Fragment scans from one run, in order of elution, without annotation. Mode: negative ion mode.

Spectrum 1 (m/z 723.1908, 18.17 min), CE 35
245.228 6
269.115 23
273.210 2
289.171 19
339.253 2
381.144 3
407.134 100
425.133 52
433.020 34
445.099 5
451.086 11
541.110 3
559.056 14
571.112 21
576.992 12
597.132 14

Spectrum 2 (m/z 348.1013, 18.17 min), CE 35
207.049 100
304.055 86

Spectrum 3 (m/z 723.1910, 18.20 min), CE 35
245.237 5
269.128 24
273.157 3
281.194 2
289.116 20
339.164 3
381.193 3
407.096 100
425.028 58
433.091 34
445.066 5
451.058 11
541.155 3
559.089 14
570.983 21
577.081 14
597.066 15

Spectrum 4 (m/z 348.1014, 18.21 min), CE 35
207.108 100
304.051 85

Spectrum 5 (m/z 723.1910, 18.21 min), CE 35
225.184 2
245.116 9
246.172 4
269.117 30
270.195 18
273.114 3
281.176 3
285.164 2
289.087 31
290.077 15
381.063 3
382.183 4
407.140 84
408.127 100
425.064 47
426.115 54
432.488 3
433.089 30
434.081 31
445.018 6
446.145 5
450.315 2
451.071 14
452.111 15
478.093 3
516.062 3
541.091 3
542.127 6
559.078 15
560.106 20
571.064 15
572.128 21
577.017 12
578.040 20
597.083 20
598.124 23

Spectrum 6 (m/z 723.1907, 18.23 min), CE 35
245.133 5
269.053 25
273.071 2
281.122 2
289.100 19
381.142 2
407.110 100
425.098 53
433.036 32
445.170 4
450.992 12
541.156 4
559.050 13
571.108 23
576.997 13
597.176 14

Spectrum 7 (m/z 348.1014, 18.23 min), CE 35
207.045 100
304.054 83

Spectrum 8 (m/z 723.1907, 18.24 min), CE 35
225.133 3
245.027 9
269.121 32
270.149 11
273.177 2
287.173 3
289.019 31
290.164 8
381.115 4
382.199 2
407.132 100
408.172 53
425.027 52
426.069 26
433.023 41
434.089 19
437.202 4
445.121 5
446.067 3
450.993 19
452.225 9
477.182 3
478.122 2
515.095 3
516.124 2
541.080 3
542.104 3
558.996 21
560.135 15
571.037 20
572.178 14
577.020 19
578.101 12
596.454 4
597.146 23
598.180 13

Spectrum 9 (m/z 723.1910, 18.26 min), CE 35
225.136 2
245.065 5
269.052 24
273.173 2
289.092 17
381.130 3
407.165 100
425.058 53
433.005 33
445.167 5
451.021 11
541.066 4
559.128 12
571.016 21
577.019 12
596.998 16

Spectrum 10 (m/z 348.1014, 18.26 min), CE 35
207.120 100
304.041 90

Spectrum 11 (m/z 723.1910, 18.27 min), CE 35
225.044 3
245.151 7
269.068 32
270.139 6
273.107 2
281.128 3
285.103 2
287.204 2
289.097 28
290.221 7
381.176 3
407.112 100
408.113 45
411.158 2
425.067 59
426.169 19
433.064 41
434.068 16
437.270 2
445.037 6
445.994 2
450.544 4
451.145 15
452.097 7
477.093 3
515.079 4
541.110 3
542.119 2
559.048 20
560.208 11
571.033 18
572.068 12
577.067 19
578.127 7
596.983 22
598.151 11

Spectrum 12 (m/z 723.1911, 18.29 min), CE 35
245.167 7
269.110 25
273.147 3
289.149 19
381.235 2
407.096 100
425.068 56
433.087 35
445.018 4
451.190 12
541.117 4
559.212 13
570.964 20
577.019 13
597.049 15

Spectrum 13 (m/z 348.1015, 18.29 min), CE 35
207.028 100
304.150 88

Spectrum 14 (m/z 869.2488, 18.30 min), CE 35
255.145 2
269.089 19
289.110 2
389.143 6
407.242 8
433.110 25
435.269 24
445.157 5
527.152 2
553.075 91
559.122 5
571.018 100
579.101 9
597.125 16
623.191 3
686.963 3
705.158 16
723.133 29
743.096 24

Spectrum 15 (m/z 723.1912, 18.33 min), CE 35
245.205 6
269.134 24
273.203 2
281.113 3
289.094 20
381.256 3
407.054 100
425.046 55
433.136 30
445.137 5
451.224 9
541.042 3
559.089 15
571.130 19
577.061 16
597.034 14

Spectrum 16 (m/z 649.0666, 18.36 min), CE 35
599.425 8
612.878 7
630.249 11
630.853 100

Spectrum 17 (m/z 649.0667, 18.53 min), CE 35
573.153 3
599.462 5
612.815 8
630.789 100

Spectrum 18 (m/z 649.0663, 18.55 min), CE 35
564.026 4
572.991 4
599.313 6
612.996 7
630.240 8
630.855 100

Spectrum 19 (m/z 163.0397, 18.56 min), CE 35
119.134 100

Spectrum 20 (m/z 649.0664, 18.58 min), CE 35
289.143 2
564.084 4
573.103 7
599.418 11
612.933 7
630.827 100

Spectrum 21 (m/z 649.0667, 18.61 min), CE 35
289.071 4
491.078 2
564.114 4
572.900 9
575.114 3
599.321 13
612.900 9
630.169 13
630.899 100

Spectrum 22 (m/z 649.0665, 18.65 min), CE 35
289.130 3
499.937 4
564.036 5
573.016 10
599.434 31
605.078 4
612.801 8
630.874 100

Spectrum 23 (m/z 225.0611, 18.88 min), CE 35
179.041 100
207.136 8

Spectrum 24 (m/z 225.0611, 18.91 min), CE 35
178.973 100
207.037 7

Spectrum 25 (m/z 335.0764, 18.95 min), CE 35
289.044 100

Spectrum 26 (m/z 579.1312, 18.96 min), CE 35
289.147 8
369.145 18
399.096 31
429.160 8
441.114 7
459.084 100
471.082 8
489.090 92
501.105 4
519.034 18
543.141 2
561.111 17

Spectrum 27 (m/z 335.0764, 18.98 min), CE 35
289.024 100

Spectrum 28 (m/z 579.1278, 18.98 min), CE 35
289.173 11
369.111 12
399.130 24
429.125 7
441.085 7
459.119 100
471.105 4
489.060 54
501.104 3
519.048 10
561.131 11

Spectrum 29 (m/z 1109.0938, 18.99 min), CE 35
671.109 3
932.841 13
934.950 27
945.018 2
972.379 5
972.994 37
1048.735 100

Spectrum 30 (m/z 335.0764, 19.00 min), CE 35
289.065 100

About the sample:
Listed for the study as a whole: Jatropha curcas, blank sample
Acquired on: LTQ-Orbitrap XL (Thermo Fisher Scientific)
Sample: dev stage: stage 4; organism: Jatropha curcas; tissue: fruit; isolate: KDRI2022_SE15_JC0004
Study: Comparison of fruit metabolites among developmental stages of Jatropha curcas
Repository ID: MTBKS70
